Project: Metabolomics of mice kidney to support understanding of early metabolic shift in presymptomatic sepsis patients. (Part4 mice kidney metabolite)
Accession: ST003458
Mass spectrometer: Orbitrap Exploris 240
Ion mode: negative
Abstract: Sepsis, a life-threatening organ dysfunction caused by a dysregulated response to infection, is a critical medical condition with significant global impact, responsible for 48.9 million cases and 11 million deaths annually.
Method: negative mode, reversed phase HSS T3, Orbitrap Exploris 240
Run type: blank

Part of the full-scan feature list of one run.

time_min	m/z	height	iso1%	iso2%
0.37	178.815	2.5e4	-	-
0.38	180.879	3.1e4	-	-
0.38	462.797	3.0e4	-	-
0.42	142.947	4.9e4	-	-
0.43	313.869	2.3e4	-	-
0.44	218.868	3.0e4	-	-
0.44	126.952	2.6e4	-	-
0.50	208.934	2.8e4	-	-
0.51	279.906	2.4e4	-	-
0.53	168.946	3.8e4	-	-
0.53	171.941	2.8e4	-	-
0.53	533.775	2.6e4	-	-
0.54	100.905	2.6e4	-	-
0.55	224.921	3.6e4	-	-
0.56	315.864	1.1e5	-	-
0.56	543.803	3.2e4	-	-
0.60	455.759	3.8e4	-	-
0.60	124.891	2.3e4	-	-
0.61	437.793	2.3e4	-	-
0.61	161.946	2.2e4	-	-
0.62	102.934	9.3e4	-	-
0.63	383.851	2.6e4	-	-
0.66	106.944	2.9e4	-	-
0.67	217.851	2.3e4	-	-
0.68	143.910	2.3e4	-	-
0.70	115.921	7.0e4	-	-
0.70	121.904	5.8e4	-	-
0.70	200.858	3.7e4	-	-
0.70	127.942	2.6e4	-	-
0.77	226.900	7.6e4	-	-
0.77	216.870	3.6e4	-	-
0.77	113.989	2.3e4	-	-
0.77	299.919	2.3e4	-	-
0.79	150.876	5.0e4	-	-
0.79	228.897	3.0e4	-	-
0.81	102.934	8.6e4	-	-
0.81	155.910	6.7e4	-	-
0.82	352.853	9.4e4	-	-
0.83	208.934	3.0e4	-	-
0.84	220.909	8.5e4	-	-
0.84	213.918	2.7e4	-	-
0.85	248.904	1.0e5	-	-
0.85	169.907	8.9e4	-	-
0.85	102.934	8.4e4	-	-
0.85	455.786	3.8e4	-	-
0.87	158.939	3.2e4	-	-
0.87	214.893	2.6e4	-	-
0.88	252.916	8.2e4	-	-
0.88	158.908	5.6e4	-	-
0.89	303.913	1.1e5	-	-
0.89	244.884	2.7e4	-	-
0.90	199.805	6.4e4	-	-
0.90	533.774	2.3e4	-	-
0.92	103.920	6.2e4	-	-
0.94	275.919	9.9e4	-	-
0.94	101.934	9.6e4	-	-
0.94	210.879	9.0e4	-	-
0.94	102.934	7.7e4	-	-
0.94	134.895	7.3e4	-	-
0.94	115.921	6.0e4	-	-
0.94	142.914	4.8e4	-	-
0.94	98.939	3.7e4	-	-
0.94	199.851	3.4e4	-	-
0.94	202.929	3.2e4	-	-
0.94	241.914	3.1e4	-	-
0.94	145.923	2.9e4	-	-
0.94	174.926	2.7e4	-	-
0.94	200.859	2.4e4	-	-
0.94	273.827	2.3e4	-	-
0.96	265.890	1.1e5	-	-
0.97	295.882	4.2e4	-	-
0.97	203.889	3.0e4	-	-
0.98	150.983	3.7e4	-	-
0.98	342.825	2.6e4	-	-
0.98	242.852	2.2e4	-	-
0.99	212.877	3.6e4	-	-
0.99	210.950	3.3e4	-	-
1.00	365.884	4.4e4	-	-
1.00	291.883	2.9e4	-	-
1.00	328.894	2.6e4	-	-
1.00	228.960	2.6e4	-	-
1.00	482.812	2.6e4	-	-
1.02	178.949	6.2e4	-	-
1.02	450.844	5.9e4	-	-
1.02	149.937	5.3e4	-	-
1.02	466.817	4.8e4	-	-
1.02	322.887	4.1e4	-	-
1.02	437.814	3.7e4	-	-
1.02	310.857	3.7e4	-	-
1.02	468.817	3.4e4	-	-
1.02	136.872	2.7e4	-	-
1.02	332.796	2.5e4	-	-
1.03	170.833	9.2e4	-	-
1.03	147.947	3.5e4	-	-
1.03	208.935	2.7e4	-	-
1.03	165.894	2.4e4	-	-
1.04	172.830	6.3e4	-	-
1.05	174.829	2.3e4	-	-
1.08	171.904	3.1e4	-	-
1.10	145.881	1.1e5	-	-
1.10	171.879	1.0e5	-	-
1.10	157.863	9.0e4	-	-
1.10	163.897	7.0e4	-	-
1.10	184.856	6.2e4	-	-
1.10	322.767	5.7e4	-	-
1.10	121.904	5.6e4	-	-
1.10	153.869	4.6e4	-	-
1.10	185.875	4.0e4	-	-
1.10	143.865	3.4e4	-	-
1.10	155.866	3.2e4	-	-
1.10	120.908	3.0e4	-	-
1.10	232.840	2.9e4	-	-
1.12	181.839	1.1e5	-	-
1.12	102.934	1.0e5	-	-
1.12	126.874	9.5e4	-	-
1.12	172.868	9.3e4	-	-
1.12	167.841	7.1e4	-	-
1.12	158.847	6.7e4	-	-
1.12	316.733	6.0e4	-	-
1.12	200.851	5.3e4	-	-
1.12	201.071	4.5e4	-	-
1.12	277.821	4.4e4	-	-
1.12	324.764	3.2e4	-	-
1.12	147.878	2.9e4	-	-
1.12	145.925	2.7e4	-	-
1.12	202.073	2.4e4	-	-
1.13	159.860	7.3e4	-	-
1.13	141.868	6.8e4	-	-
1.13	265.851	6.1e4	-	-
1.13	173.876	5.9e4	-	-
1.13	202.848	3.7e4	-	-
1.13	186.853	3.4e4	-	-
1.13	224.827	3.2e4	-	-
1.13	183.848	3.2e4	-	-
1.13	217.902	3.1e4	-	-
1.13	222.830	2.9e4	-	-
1.13	217.851	2.6e4	-	-
1.13	278.829	2.3e4	-	-
1.14	178.815	1.1e5	-	-
1.14	283.856	1.0e5	-	-
1.14	285.853	6.4e4	-	-
1.14	171.820	6.1e4	-	-
1.14	191.868	5.7e4	-	-
1.14	169.823	5.2e4	-	-
1.14	255.861	4.8e4	-	-
1.14	267.848	4.7e4	-	-
1.14	176.817	4.5e4	-	-
1.14	223.839	4.2e4	-	-
1.14	263.813	3.2e4	-	-
1.15	332.796	3.0e4	-	-
1.15	269.846	3.0e4	-	-
1.15	271.845	2.5e4	-	-
1.15	148.939	2.5e4	-	-
1.17	151.897	5.4e4	-	-
1.18	232.859	9.5e4	-	-
1.18	169.907	8.9e4	-	-
1.18	124.891	5.2e4	-	-
1.18	195.907	4.3e4	-	-
1.18	673.705	3.9e4	-	-
1.18	187.861	3.3e4	-	-
1.18	261.851	3.0e4	-	-
1.18	216.889	2.2e4	-	-
1.19	101.934	9.2e4	-	-
1.19	224.921	8.9e4	-	-
1.19	99.926	7.3e4	-	-
1.19	244.885	6.9e4	-	-
1.19	234.856	6.5e4	-	-
1.19	130.936	6.2e4	-	-
1.19	106.944	6.2e4	-	-
1.19	214.893	5.1e4	-	-
1.19	88.933	3.4e4	-	-
1.19	98.939	3.3e4	-	-
1.19	200.859	3.1e4	-	-
1.19	83.931	3.0e4	-	-
1.19	107.907	2.8e4	-	-
1.19	241.913	2.8e4	-	-
1.19	152.905	2.5e4	-	-
1.19	132.923	2.3e4	-	-
1.19	127.942	2.3e4	-	-
1.20	208.934	3.4e4	-	-
1.20	162.934	3.1e4	-	-
1.20	161.946	2.4e4	-	-
1.22	251.002	5.2e4	-	-
1.22	249.994	5.0e4	-	-
1.22	206.004	3.6e4	-	-
1.27	267.887	4.7e4	-	-
1.28	416.797	2.5e4	-	-
1.32	210.880	9.3e4	-	-
1.33	455.758	3.3e4	-	-
1.35	469.781	3.4e4	-	-
1.36	102.934	8.9e4	-	-
1.36	103.920	6.2e4	-	-
1.36	228.897	2.8e4	-	-
1.38	205.936	6.4e4	-	-
1.38	509.797	3.4e4	-	-
1.38	495.791	2.5e4	-	-
1.39	274.859	8.2e4	13	-
1.39	92.920	5.1e4	-	-
1.39	138.907	4.4e4	-	-
1.39	150.983	4.2e4	-	-
